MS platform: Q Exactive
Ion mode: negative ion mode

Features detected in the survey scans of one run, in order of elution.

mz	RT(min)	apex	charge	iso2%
145.034	8.90	9.9e4	-	-
353.072	8.90	8.8e4	-	-
375.087	8.90	8.5e4	-	-
421.012	8.90	7.2e4	-	-
230.987	8.90	6.6e4	-	-
412.079	8.90	6.2e4	-	-
269.015	8.90	5.4e4	-	-
223.000	8.90	4.6e4	-	-
272.089	8.90	4.5e4	-	-
438.094	8.90	4.2e4	-	-
379.051	8.92	4.6e4	-	-
135.036	8.92	2.2e5	-	-
167.045	8.92	1.9e5	-	-
199.171	8.92	1.3e5	-	-
227.202	8.92	1.1e5	-	-
413.075	8.92	9.9e4	1	-
331.556	8.92	8.7e4	-	-
336.063	8.92	6.6e4	-	-
153.019	8.92	6.3e4	-	-
185.021	8.92	4.5e4	-	-
322.079	8.92	4.3e4	-	-
145.061	8.95	3.6e5	-	-
219.176	8.95	1.4e5	-	-
118.015	8.95	1.0e5	-	-
247.046	8.95	1.0e5	-	-
384.068	8.95	9.7e4	-	-
100.988	8.95	8.2e4	-	-
115.077	8.95	7.0e4	-	-
293.176	8.95	6.7e4	-	-
399.042	8.95	6.4e4	-	-
487.095	8.95	6.2e4	-	-
217.036	8.95	6.1e4	-	-
129.092	8.95	5.3e4	-	-
408.083	8.95	5.1e4	-	-
564.961	8.95	5.1e4	-	-
148.022	8.95	5.0e4	-	-
246.020	8.95	4.5e4	-	-
372.972	8.95	4.3e4	-	-
294.084	8.95	4.2e4	-	-
394.081	8.95	4.2e4	-	-
102.020	8.97	5.4e5	-	-
88.988	8.97	1.4e5	-	-
381.032	8.97	1.2e5	1	-
202.973	8.97	8.3e4	-	-
123.062	8.97	7.0e4	-	-
237.125	8.97	6.7e4	-	-
294.994	8.97	5.7e4	-	-
289.020	8.97	5.2e4	-	-
332.076	8.97	5.0e4	-	-
244.986	8.97	4.7e4	-	-
425.086	8.97	4.7e4	-	-
369.032	8.97	4.7e4	-	-
435.095	8.97	4.6e4	-	-
401.058	8.99	5.6e5	1	-
352.070	8.99	4.3e5	-	-
439.090	8.99	8.3e4	-	-
406.045	8.99	7.0e4	-	-
351.022	8.99	6.3e4	-	-
419.068	9.00	2.4e5	1	-
172.026	9.00	2.0e5	-	-
381.049	9.00	1.8e5	-	-
351.074	9.00	1.7e5	-	-
382.081	9.00	1.7e5	-	-
379.033	9.00	1.5e5	-	-
381.085	9.00	1.2e5	-	-
427.054	9.00	1.2e5	-	-
380.049	9.00	8.9e4	-	-
426.070	9.00	8.5e4	-	-
364.070	9.00	8.1e4	-	-
171.030	9.00	7.8e4	-	-
398.058	9.00	7.5e4	-	-
407.028	9.00	7.2e4	-	-
409.099	9.00	7.1e4	-	-
441.051	9.00	6.9e4	-	-
377.018	9.00	5.9e4	-	-
344.079	9.00	5.5e4	-	-
87.045	9.00	5.1e4	-	-
405.048	9.00	4.4e4	-	-
405.086	9.02	1.0e5	-	-
130.015	9.02	5.2e5	-	-
408.060	9.02	3.6e5	1	-
409.044	9.02	3.2e5	1	-
331.072	9.02	2.5e5	-	-
95.980	9.02	1.6e5	-	-
125.024	9.02	1.4e5	-	-
203.020	9.02	1.3e5	-	-
397.044	9.02	9.7e4	-	-
96.978	9.02	8.9e4	-	-
126.020	9.02	5.9e4	-	-
158.083	9.02	5.9e4	-	-
333.028	9.02	5.8e4	-	-
422.075	9.02	5.7e4	-	-
135.038	9.02	5.4e4	-	-
318.036	9.02	4.8e4	-	-
294.983	9.02	4.5e4	-	-
408.047	9.04	8.2e4	-	-
245.031	9.05	4.7e5	-	-
238.979	9.05	1.8e5	-	-
345.028	9.05	1.2e5	1	-
212.020	9.05	1.1e5	-	-
135.072	9.05	1.0e5	-	-
320.076	9.05	9.0e4	-	-
343.029	9.05	8.2e4	-	-
295.068	9.05	7.1e4	-	-
234.981	9.05	6.2e4	-	-
465.070	9.05	5.7e4	-	-
363.056	9.05	5.3e4	-	-
378.037	9.05	4.9e4	-	-
190.951	9.05	4.8e4	-	-
344.032	9.05	4.7e4	-	-
263.041	9.05	4.5e4	-	-
424.055	9.05	4.4e4	-	-
262.065	9.05	4.4e4	-	-
341.073	9.06	2.5e5	-	-
397.026	9.06	5.1e4	-	-
346.057	9.07	4.2e5	1	-
148.033	9.07	3.2e5	-	-
177.004	9.07	2.5e5	-	-
76.970	9.07	2.2e5	-	-
371.084	9.07	2.1e5	1	-
130.999	9.07	1.6e5	-	-
389.034	9.07	1.6e5	-	-
321.081	9.07	1.5e5	-	-
232.984	9.07	1.5e5	-	-
409.009	9.07	7.4e4	-	-
391.069	9.07	7.0e4	-	-
276.086	9.07	6.9e4	-	-
373.023	9.07	6.2e4	-	-
432.129	9.07	5.6e4	-	-
333.045	9.07	5.2e4	-	-
235.171	9.07	4.9e4	-	-
327.018	9.07	4.4e4	-	-
395.054	9.07	4.2e4	-	-
339.058	9.09	4.9e5	1	-
382.066	9.09	2.0e5	-	-
278.999	9.09	1.4e5	-	-
407.046	9.09	1.2e5	-	-
113.036	9.09	1.0e5	-	-
235.046	9.09	9.9e4	-	-
251.078	9.09	9.8e4	-	-
461.075	9.09	8.0e4	-	-
344.074	9.09	7.9e4	-	-
338.087	9.09	7.2e4	-	-
587.049	9.09	6.6e4	-	-
520.093	9.09	5.9e4	-	-
288.976	9.09	5.7e4	-	-
477.070	9.09	5.1e4	-	-
306.077	9.09	4.8e4	-	-
379.070	9.11	1.6e5	-	-
429.049	9.11	6.5e4	-	-
421.063	9.11	5.5e4	-	-
361.023	9.12	5.0e5	1	-
348.063	9.12	4.7e5	-	-
392.052	9.12	4.1e5	-	-
369.057	9.12	3.7e5	1	-
363.038	9.12	3.4e5	-	-
540.053	9.12	3.1e5	1	17
277.057	9.12	2.4e5	-	-
347.027	9.12	2.2e5	-	-
357.028	9.12	2.2e5	-	-
449.075	9.12	2.0e5	1	-
360.026	9.12	1.5e5	-	-
335.008	9.12	1.4e5	-	-
327.034	9.12	1.3e5	-	-
349.043	9.12	1.3e5	-	-
372.031	9.12	1.2e5	-	-
698.083	9.12	1.1e5	1	-
436.025	9.12	1.1e5	-	-
373.058	9.12	1.0e5	-	-
445.080	9.12	1.0e5	-	-
356.032	9.12	8.0e4	-	-
342.078	9.12	7.6e4	-	-
389.053	9.14	1.9e5	-	-
522.088	9.14	1.7e5	-	-
390.999	9.14	7.0e4	1	-
524.082	9.14	6.0e4	-	-
551.071	9.14	4.7e4	-	-
207.015	9.14	5.5e5	-	-
165.020	9.14	5.1e5	-	-
390.037	9.14	4.3e5	-	-
390.049	9.14	3.3e5	-	-
392.065	9.14	3.3e5	-	-
374.054	9.14	2.5e5	-	-
392.037	9.14	2.5e5	-	-
435.079	9.14	1.9e5	-	-
381.024	9.14	1.7e5	-	-
348.051	9.14	1.7e5	-	-
264.073	9.14	1.7e5	-	-
572.058	9.14	1.7e5	-	-
479.085	9.14	1.4e5	-	-
300.040	9.16	6.5e4	-	-
350.062	9.17	2.7e5	-	-
361.057	9.17	1.9e5	-	-
544.064	9.19	1.9e5	-	-
377.000	9.22	2.9e5	-	-
233.031	9.22	2.8e5	-	-
117.008	9.22	2.6e5	-	-
317.016	9.24	3.0e5	-	-
362.051	9.24	2.6e5	-	-
533.060	9.28	1.3e5	-	-
375.016	9.28	9.6e4	-	-
377.009	9.28	5.0e4	-	-
417.045	9.28	4.3e4	-	-
415.081	9.31	6.1e4	-	-
421.081	9.31	4.9e5	-	-
265.057	9.31	4.6e5	-	-
572.055	9.31	3.4e5	-	-
429.078	9.33	4.3e4	-	-
559.023	9.33	4.3e4	-	-
350.050	9.34	5.8e5	-	-
386.113	9.34	3.6e5	-	-
577.033	9.36	5.9e4	-	-
452.981	9.36	5.6e4	-	-
565.039	9.36	4.2e5	-	-
419.010	9.38	7.9e4	-	-
309.081	9.38	6.4e4	-	-
438.024	9.38	4.9e4	-	-
279.054	9.39	3.5e5	-	-
551.034	9.39	2.9e5	-	-
543.061	9.41	1.3e5	-	-
422.101	9.41	7.8e4	-	-
359.060	9.41	4.9e5	-	-
423.080	9.43	4.5e4	-	-
573.018	9.43	4.4e4	-	-
551.057	9.43	4.4e4	-	-
392.052	9.43	5.2e5	-	-
433.007	9.43	3.0e5	-	-
394.017	9.43	2.8e5	-	-
557.060	9.45	1.0e5	-	-
351.016	9.45	5.4e4	-	-
302.052	9.45	4.5e4	-	-
455.086	9.46	6.0e5	-	-
549.058	9.46	5.6e5	1	-
233.031	9.46	4.3e5	-	-
407.064	9.46	4.0e5	-	-
346.047	9.46	4.0e5	-	-
456.089	9.46	3.2e5	-	-
587.029	9.48	5.3e4	-	-
571.055	9.48	3.8e5	-	-
361.059	9.48	3.1e5	-	-
454.089	9.50	1.1e5	-	-
292.068	9.50	4.9e4	-	-
161.046	9.51	5.7e5	-	-
359.067	9.53	1.3e5	-	-
534.080	9.53	8.5e4	-	-
542.065	9.53	5.8e4	-	-
412.064	9.53	5.4e4	-	-
359.021	9.53	3.4e5	-	-
364.042	9.53	2.9e5	-	-
315.013	9.55	4.6e5	-	-
104.035	9.58	5.6e5	-	-
110.025	9.58	4.4e5	-	-
374.053	9.58	2.5e5	-	-
377.043	9.58	1.7e5	-	-
351.236	9.60	6.6e4	-	-
174.974	9.61	4.9e5	-	-
394.068	9.61	4.2e5	-	-
409.099	9.61	2.3e5	-	-
665.176	9.61	1.7e5	-	-
261.073	9.61	1.5e5	-	-
359.095	9.63	2.4e5	-	-
238.979	9.63	1.6e5	-	-
293.176	9.63	1.4e5	-	-
390.999	9.63	1.4e5	-	-
408.060	9.63	1.4e5	-	-
337.077	9.63	1.2e5	-	-
573.148	9.65	4.9e4	-	-
533.116	9.65	4.4e4	-	-
73.029	9.65	3.7e5	-	-
536.128	9.65	3.4e5	1	-
317.016	9.65	2.3e5	-	-
372.039	9.65	1.6e5	-	-
489.070	9.65	1.5e5	-	-
370.060	9.65	1.1e5	-	-
240.052	9.68	1.8e5	-	-
142.015	9.68	1.7e5	-	-
449.074	9.68	1.4e5	-	-
233.031	9.68	1.2e5	-	-
245.031	9.68	1.2e5	-	-
237.125	9.68	1.1e5	-	-
507.081	9.68	9.8e4	-	-
338.075	9.68	9.6e4	-	-
349.020	9.70	4.2e4	-	-
369.057	9.70	5.4e5	-	-
242.080	9.70	5.0e5	-	-
86.001	9.70	4.8e5	-	-
337.042	9.70	4.2e5	-	-
193.036	9.70	3.6e5	-	-
344.061	9.70	3.2e5	1	-
349.042	9.70	2.7e5	-	-
315.082	9.70	2.4e5	-	-
227.202	9.70	1.5e5	-	-
536.101	9.70	1.1e5	-	-
490.072	9.70	1.1e5	-	-
322.079	9.72	1.8e5	-	-
344.049	9.72	5.5e4	-	-
121.030	9.73	4.1e5	-	-
311.062	9.73	4.1e5	-	-
119.035	9.73	3.7e5	-	-
355.053	9.73	2.1e5	-	-
228.065	9.73	1.6e5	-	-
320.063	9.73	1.5e5	-	-
226.049	9.73	1.2e5	-	-
351.094	9.73	1.1e5	-	-
385.083	9.73	9.6e4	-	-
534.154	9.73	8.5e4	-	-
366.069	9.73	8.0e4	-	-
168.028	9.75	3.7e5	-	-
218.036	9.75	2.8e5	-	-
95.962	9.75	2.5e5	-	-
161.046	9.75	1.9e5	-	-
321.047	9.75	1.4e5	-	-
375.069	9.75	8.5e4	-	-
659.235	9.75	7.5e4	-	-
501.051	9.75	6.1e4	-	-
688.215	9.77	1.9e5	1	-
122.985	9.78	5.0e5	-	-
318.052	9.78	4.6e5	-	-
323.063	9.78	4.1e5	-	-
88.004	9.78	3.6e5	-	-
98.025	9.78	2.8e5	-	-
157.124	9.78	2.4e5	-	-
280.036	9.78	1.9e5	-	-
113.036	9.78	1.8e5	-	-
265.020	9.78	1.6e5	-	-
238.979	9.78	1.5e5	-	-
130.015	9.78	1.5e5	-	-
225.065	9.78	1.5e5	-	-
345.028	9.78	1.3e5	-	-
212.021	9.78	1.2e5	-	-
374.087	9.78	1.1e5	-	-
340.061	9.78	1.0e5	-	-
376.053	9.78	9.0e4	-	-
247.094	9.78	8.3e4	-	-
241.218	9.78	7.7e4	-	-
556.107	9.78	7.6e4	-	-
297.048	9.78	7.4e4	-	-
571.008	9.78	7.0e4	-	-
402.050	9.78	7.0e4	-	-
258.062	9.78	6.7e4	-	-
259.046	9.78	6.7e4	-	-
279.053	9.80	2.2e5	-	-
332.063	9.80	1.3e5	1	-
307.048	9.80	4.7e4	-	-
146.093	9.80	4.1e5	-	-
152.012	9.80	3.7e5	-	-
900.261	9.80	1.9e5	-	-
167.036	9.80	1.7e5	-	-
143.108	9.80	1.7e5	-	-
115.040	9.80	1.6e5	-	-
123.902	9.80	1.6e5	-	-
130.088	9.80	1.5e5	-	-
174.013	9.80	1.2e5	-	-
427.126	9.80	6.8e4	-	-
265.057	9.82	1.4e5	-	-
135.945	9.82	1.3e5	-	-
306.055	9.82	1.3e5	-	-
154.015	9.82	1.3e5	-	-
139.004	9.82	1.1e5	-	-
256.237	9.82	9.1e4	-	-
327.017	9.82	7.0e4	-	-
341.062	9.82	5.4e4	-	-
307.057	9.82	5.1e4	-	-
116.983	9.85	3.7e5	-	-
226.049	9.85	8.8e4	-	-
157.087	9.85	8.4e4	-	-
347.026	9.85	7.9e4	-	-
551.121	9.85	6.9e4	-	-
293.052	9.85	6.5e4	-	-
235.046	9.85	6.5e4	-	-
315.097	9.85	6.1e4	-	-
303.036	9.85	5.5e4	-	-
451.090	9.85	5.2e4	-	-
303.017	9.85	5.1e4	-	-
281.249	9.85	4.6e4	-	-
454.102	9.85	4.2e4	-	-
112.988	9.87	5.8e5	-	-
261.073	9.87	5.6e5	-	-
320.052	9.87	3.0e5	-	-
98.967	9.87	2.0e5	-	-
360.027	9.87	2.0e5	-	-
118.999	9.87	1.9e5	-	-
732.140	9.87	1.8e5	-	-
156.031	9.87	1.5e5	-	-
330.046	9.87	1.5e5	-	-
112.040	9.87	1.3e5	-	-
308.063	9.87	1.2e5	-	-
206.031	9.87	1.1e5	-	-
370.060	9.87	9.8e4	1	44
388.070	9.87	9.2e4	-	-
533.139	9.87	9.0e4	-	-
536.103	9.87	8.5e4	-	-
277.145	9.87	7.7e4	-	-
246.064	9.87	6.7e4	-	-
338.046	9.87	5.7e4	-	-
476.083	9.87	4.8e4	-	-
379.088	9.87	4.3e4	-	-
261.062	9.89	1.2e5	-	-
491.129	9.89	1.1e5	1	-
392.053	9.90	5.9e5	-	-
